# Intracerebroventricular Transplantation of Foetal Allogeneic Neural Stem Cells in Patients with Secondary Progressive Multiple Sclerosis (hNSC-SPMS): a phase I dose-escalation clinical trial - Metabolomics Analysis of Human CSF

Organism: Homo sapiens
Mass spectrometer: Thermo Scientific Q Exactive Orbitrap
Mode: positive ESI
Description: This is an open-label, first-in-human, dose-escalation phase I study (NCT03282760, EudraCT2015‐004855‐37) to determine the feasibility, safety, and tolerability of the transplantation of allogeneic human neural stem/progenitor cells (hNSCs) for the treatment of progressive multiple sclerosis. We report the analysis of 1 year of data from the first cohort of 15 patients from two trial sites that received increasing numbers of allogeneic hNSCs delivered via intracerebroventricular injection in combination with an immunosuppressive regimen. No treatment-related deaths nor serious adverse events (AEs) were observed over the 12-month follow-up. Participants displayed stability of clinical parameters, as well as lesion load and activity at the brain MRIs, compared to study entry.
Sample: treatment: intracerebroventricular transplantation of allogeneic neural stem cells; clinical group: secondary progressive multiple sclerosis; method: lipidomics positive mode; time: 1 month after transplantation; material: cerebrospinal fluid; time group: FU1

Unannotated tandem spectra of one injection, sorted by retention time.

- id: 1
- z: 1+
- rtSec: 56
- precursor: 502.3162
88.113 (100)
311.696 (27)
341.203 (25)
378.031 (24)
END

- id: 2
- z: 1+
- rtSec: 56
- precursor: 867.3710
175.331 (100)
106.950 (87)
116.832 (86)
134.156 (82)
61.474 (69)
75.799 (68)
END

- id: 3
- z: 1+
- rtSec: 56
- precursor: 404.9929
305.655 (100)
284.678 (99)
214.360 (96)
77.270 (83)
118.311 (82)
214.820 (79)
211.069 (79)
82.787 (75)
53.903 (68)
END

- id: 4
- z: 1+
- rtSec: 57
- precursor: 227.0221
144.033 (100)
62.983 (88)
139.027 (53)
121.017 (48)
163.064 (40)
162.043 (34)
181.074 (27)
143.036 (19)
167.056 (18)
144.984 (16)
END

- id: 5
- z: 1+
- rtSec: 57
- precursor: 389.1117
104.993 (100)
203.858 (48)
196.840 (47)
276.240 (46)
232.823 (40)
END

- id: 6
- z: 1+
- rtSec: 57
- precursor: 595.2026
59.061 (100)
415.803 (48)
404.346 (48)
370.823 (46)
51.984 (40)
END

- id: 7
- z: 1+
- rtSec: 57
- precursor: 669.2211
336.856 (100)
103.968 (84)
586.710 (82)
545.052 (79)
81.100 (67)
215.915 (65)
65.888 (63)
59.061 (62)
END

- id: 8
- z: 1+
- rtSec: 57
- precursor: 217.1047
217.105 (100)
129.809 (16)
190.848 (14)
56.475 (12)
59.322 (12)
82.492 (12)
END

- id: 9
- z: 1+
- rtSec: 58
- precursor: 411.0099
104.993 (100)
247.004 (63)
152.862 (21)
68.995 (19)
80.050 (18)
101.935 (18)
66.941 (17)
67.884 (16)
77.112 (16)
END

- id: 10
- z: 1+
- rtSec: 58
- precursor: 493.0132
104.993 (100)
247.003 (62)
82.113 (42)
357.244 (41)
57.961 (31)
END

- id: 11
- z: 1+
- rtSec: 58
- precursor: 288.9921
64.978 (100)
104.993 (57)
146.163 (28)
196.191 (28)
58.906 (24)
END

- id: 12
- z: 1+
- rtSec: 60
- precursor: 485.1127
485.109 (100)
136.074 (56)
154.937 (53)
98.911 (49)
END

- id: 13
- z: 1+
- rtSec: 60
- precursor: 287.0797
227.022 (100)
229.000 (62)
62.982 (55)
104.993 (51)
65.045 (46)
54.987 (46)
END

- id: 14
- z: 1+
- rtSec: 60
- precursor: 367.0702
303.455 (100)
169.550 (81)
159.631 (79)
101.184 (74)
82.437 (72)
306.735 (67)
63.013 (60)
END

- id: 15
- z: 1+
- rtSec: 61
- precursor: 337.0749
337.075 (100)
222.560 (6)
116.552 (6)
51.493 (5)
89.661 (5)
82.151 (5)
END

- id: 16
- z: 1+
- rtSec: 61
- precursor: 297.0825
283.030 (100)
281.051 (27)
91.058 (24)
266.999 (19)
225.044 (9)
189.840 (6)
73.048 (5)
64.988 (4)
66.012 (4)
END

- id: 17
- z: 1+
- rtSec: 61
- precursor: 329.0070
104.993 (100)
247.005 (14)
227.022 (9)
174.992 (6)
208.056 (5)
207.236 (5)
175.143 (5)
63.048 (4)
END

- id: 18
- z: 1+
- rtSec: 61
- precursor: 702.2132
155.273 (100)
212.601 (99)
63.157 (92)
101.562 (88)
94.338 (85)
56.422 (84)
104.741 (84)
56.811 (81)
54.303 (78)
END

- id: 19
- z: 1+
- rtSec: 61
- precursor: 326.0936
261.030 (100)
314.141 (29)
155.011 (26)
131.028 (26)
62.033 (22)
END

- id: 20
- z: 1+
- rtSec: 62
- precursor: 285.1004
225.043 (100)
227.041 (75)
225.062 (39)
227.022 (20)
229.022 (13)
261.030 (12)
116.048 (11)
208.873 (9)
END

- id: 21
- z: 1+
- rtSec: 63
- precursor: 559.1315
559.127 (100)
301.231 (67)
546.019 (63)
212.874 (55)
84.031 (52)
56.992 (48)
56.953 (45)
END

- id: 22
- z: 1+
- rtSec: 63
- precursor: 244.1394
119.019 (100)
161.066 (77)
137.030 (68)
179.076 (60)
142.035 (57)
160.045 (28)
101.009 (8)
184.082 (4)
161.042 (3)
END

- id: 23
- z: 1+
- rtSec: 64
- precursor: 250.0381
229.001 (100)
227.022 (69)
227.042 (39)
165.151 (25)
174.849 (25)
86.890 (24)
59.954 (21)
END

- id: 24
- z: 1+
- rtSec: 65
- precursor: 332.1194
314.004 (100)
303.471 (99)
173.409 (84)
65.875 (73)
END

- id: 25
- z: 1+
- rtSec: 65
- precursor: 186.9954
104.993 (100)
95.014 (5)
62.921 (5)
END

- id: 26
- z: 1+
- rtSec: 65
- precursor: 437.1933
437.192 (100)
357.194 (65)
140.814 (62)
77.025 (60)
275.043 (54)
67.033 (51)
69.102 (45)
58.915 (45)
END

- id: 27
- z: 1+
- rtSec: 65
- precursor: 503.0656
351.996 (100)
446.723 (81)
130.705 (79)
91.562 (77)
93.058 (75)
END

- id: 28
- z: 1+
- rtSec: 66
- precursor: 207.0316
143.036 (100)
171.844 (35)
190.240 (32)
64.978 (26)
END

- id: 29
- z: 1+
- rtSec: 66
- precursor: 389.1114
104.992 (100)
224.088 (63)
54.058 (55)
95.097 (53)
62.906 (49)
END

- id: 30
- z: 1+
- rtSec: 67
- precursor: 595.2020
59.061 (100)
335.816 (96)
535.688 (83)
292.710 (81)
320.190 (81)
57.937 (64)
END

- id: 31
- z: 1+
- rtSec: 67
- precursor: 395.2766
395.279 (100)
92.161 (24)
115.478 (22)
305.232 (21)
145.700 (20)
74.324 (19)
157.724 (19)
56.537 (18)
73.513 (17)
57.330 (16)
END

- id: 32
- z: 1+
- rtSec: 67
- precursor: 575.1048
297.697 (100)
388.186 (98)
160.859 (96)
99.018 (78)
57.000 (77)
END

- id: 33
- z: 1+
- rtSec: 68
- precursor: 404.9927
403.272 (100)
104.993 (99)
360.420 (94)
160.887 (90)
END

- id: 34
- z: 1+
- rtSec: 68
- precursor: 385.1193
86.926 (100)
141.556 (89)
125.768 (88)
128.751 (80)
92.155 (79)
69.682 (79)
115.749 (78)
91.502 (77)
65.368 (76)
103.332 (75)
98.042 (75)
53.131 (73)
95.328 (72)
77.206 (70)
END

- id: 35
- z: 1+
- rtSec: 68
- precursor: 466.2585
300.820 (100)
204.149 (100)
286.828 (98)
406.303 (93)
198.248 (91)
250.957 (90)
335.348 (81)
342.825 (76)
END

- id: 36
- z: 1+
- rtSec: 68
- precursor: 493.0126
358.037 (100)
104.992 (91)
160.143 (85)
439.339 (76)
319.377 (69)
END

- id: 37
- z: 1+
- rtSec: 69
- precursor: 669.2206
382.095 (100)
593.974 (95)
534.008 (85)
317.185 (80)
153.098 (78)
127.968 (71)
END

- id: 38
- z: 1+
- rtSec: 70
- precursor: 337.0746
337.075 (100)
254.310 (3)
70.074 (3)
86.909 (3)
END

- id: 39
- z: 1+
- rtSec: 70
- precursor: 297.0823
283.030 (100)
281.051 (28)
91.058 (25)
266.999 (19)
225.043 (14)
73.048 (8)
265.018 (5)
227.023 (2)
END

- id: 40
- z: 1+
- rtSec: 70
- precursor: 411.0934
411.094 (100)
104.993 (4)
94.588 (3)
58.400 (3)
70.670 (3)
111.117 (3)
79.561 (3)
60.586 (2)
END

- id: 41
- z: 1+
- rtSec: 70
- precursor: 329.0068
104.993 (100)
227.021 (50)
229.002 (17)
245.035 (12)
114.106 (9)
51.911 (7)
END

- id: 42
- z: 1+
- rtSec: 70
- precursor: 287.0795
227.022 (100)
229.001 (50)
227.041 (43)
247.012 (20)
229.040 (13)
246.813 (12)
204.994 (12)
87.084 (11)
103.139 (11)
205.105 (11)
END

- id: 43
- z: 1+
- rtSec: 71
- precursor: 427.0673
389.012 (100)
387.976 (98)
342.932 (97)
190.051 (89)
END

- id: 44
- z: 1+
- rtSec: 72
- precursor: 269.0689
227.022 (100)
229.001 (57)
104.993 (49)
167.056 (31)
247.012 (28)
209.103 (11)
245.031 (10)
98.951 (9)
161.912 (9)
81.934 (8)
125.113 (8)
67.887 (7)
END

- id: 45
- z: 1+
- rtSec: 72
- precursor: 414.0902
414.092 (100)
103.068 (9)
59.350 (7)
68.263 (7)
52.916 (7)
58.711 (7)
54.621 (7)
END

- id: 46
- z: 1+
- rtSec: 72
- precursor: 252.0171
168.056 (100)
229.001 (52)
167.056 (51)
247.013 (37)
230.999 (20)
210.105 (16)
150.046 (14)
229.018 (10)
249.010 (10)
241.257 (6)
235.892 (6)
END

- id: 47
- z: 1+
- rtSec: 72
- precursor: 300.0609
300.062 (100)
286.030 (8)
284.027 (7)
282.052 (5)
91.058 (2)
285.031 (2)
267.999 (2)
269.998 (2)
205.054 (1)
93.055 (1)
END

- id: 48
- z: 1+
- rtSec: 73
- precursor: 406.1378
300.189 (100)
119.074 (77)
372.705 (76)
90.905 (71)
END

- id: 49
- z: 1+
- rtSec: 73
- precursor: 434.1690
91.058 (100)
62.983 (87)
243.756 (69)
360.818 (67)
133.008 (64)
134.878 (59)
END

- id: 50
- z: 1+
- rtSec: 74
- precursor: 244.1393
119.019 (100)
161.066 (81)
179.077 (78)
137.030 (70)
142.035 (57)
160.045 (33)
101.009 (8)
214.099 (4)
184.084 (4)
52.012 (3)
END

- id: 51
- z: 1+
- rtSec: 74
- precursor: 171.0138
89.072 (100)
171.015 (87)
72.045 (81)
70.992 (63)
50.993 (52)
END

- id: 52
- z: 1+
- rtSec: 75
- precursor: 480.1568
359.029 (100)
91.058 (60)
275.755 (47)
334.655 (46)
157.096 (44)
60.928 (36)
END

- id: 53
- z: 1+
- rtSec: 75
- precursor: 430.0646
153.122 (100)
77.093 (94)
228.168 (94)
58.995 (80)
83.909 (76)
END

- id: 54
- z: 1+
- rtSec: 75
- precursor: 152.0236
110.061 (100)
69.043 (64)
128.964 (61)
89.088 (57)
59.998 (52)
END

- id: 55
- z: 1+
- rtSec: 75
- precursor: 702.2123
73.978 (100)
351.017 (99)
117.156 (99)
94.028 (83)
89.081 (81)
END

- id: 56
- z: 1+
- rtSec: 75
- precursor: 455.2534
59.061 (100)
309.222 (43)
70.897 (43)
386.126 (42)
167.176 (41)
END

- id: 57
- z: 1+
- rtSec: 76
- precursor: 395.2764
395.277 (100)
171.052 (11)
162.212 (10)
112.910 (8)
END

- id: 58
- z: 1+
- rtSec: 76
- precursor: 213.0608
191.345 (100)
171.015 (100)
152.650 (97)
97.440 (81)
66.544 (71)
52.928 (66)
END

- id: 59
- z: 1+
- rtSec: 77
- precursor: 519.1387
299.062 (100)
167.055 (56)
393.252 (50)
90.894 (48)
60.943 (44)
END

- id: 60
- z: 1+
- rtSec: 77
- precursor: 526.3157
209.119 (100)
451.867 (91)
103.129 (72)
452.673 (69)
117.052 (67)
88.047 (67)
63.965 (55)
END

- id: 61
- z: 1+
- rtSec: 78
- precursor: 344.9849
104.993 (100)
261.031 (97)
303.059 (63)
107.850 (33)
205.882 (30)
END

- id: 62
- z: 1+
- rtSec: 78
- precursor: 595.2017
561.061 (100)
429.805 (95)
280.039 (91)
333.230 (83)
59.061 (78)
193.774 (76)
END

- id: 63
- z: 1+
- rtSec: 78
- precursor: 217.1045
217.104 (100)
97.600 (26)
77.698 (21)
155.474 (21)
55.427 (20)
104.536 (20)
75.376 (19)
74.302 (18)
END

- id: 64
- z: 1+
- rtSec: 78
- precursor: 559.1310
559.124 (100)
118.690 (70)
222.535 (67)
121.328 (65)
77.057 (62)
74.117 (58)
70.791 (58)
56.202 (58)
53.062 (53)
END

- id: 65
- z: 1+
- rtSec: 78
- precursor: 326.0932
261.031 (100)
303.059 (29)
236.734 (23)
225.043 (23)
172.912 (21)
76.928 (20)
56.926 (15)
END

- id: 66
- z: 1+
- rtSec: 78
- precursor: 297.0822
283.030 (100)
281.051 (23)
91.058 (21)
266.999 (20)
225.042 (12)
73.048 (8)
265.021 (6)
229.004 (3)
271.872 (2)
281.075 (2)
227.022 (2)
END

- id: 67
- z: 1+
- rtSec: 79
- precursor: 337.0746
337.074 (100)
102.913 (13)
55.890 (12)
125.039 (12)
END

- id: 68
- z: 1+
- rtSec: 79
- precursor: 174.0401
169.036 (100)
136.068 (75)
86.105 (74)
72.914 (70)
142.931 (66)
51.965 (66)
END

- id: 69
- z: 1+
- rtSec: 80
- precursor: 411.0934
411.094 (100)
112.130 (3)
76.054 (2)
77.971 (2)
END

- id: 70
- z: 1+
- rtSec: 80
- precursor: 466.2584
191.108 (100)
157.016 (75)
146.089 (74)
400.633 (74)
51.707 (57)
END

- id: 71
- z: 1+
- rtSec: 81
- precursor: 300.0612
300.062 (100)
286.027 (11)
284.029 (7)
265.109 (4)
60.028 (3)
58.050 (3)
END

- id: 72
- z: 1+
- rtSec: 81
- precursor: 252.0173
168.056 (100)
167.054 (72)
210.103 (32)
53.923 (30)
END

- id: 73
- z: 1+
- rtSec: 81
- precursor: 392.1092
91.058 (100)
143.047 (63)
319.121 (56)
177.978 (51)
95.875 (48)
END

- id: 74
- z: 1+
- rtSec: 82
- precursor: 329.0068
104.993 (100)
227.022 (37)
247.007 (27)
229.001 (17)
101.940 (14)
127.837 (12)
137.923 (11)
89.886 (11)
END
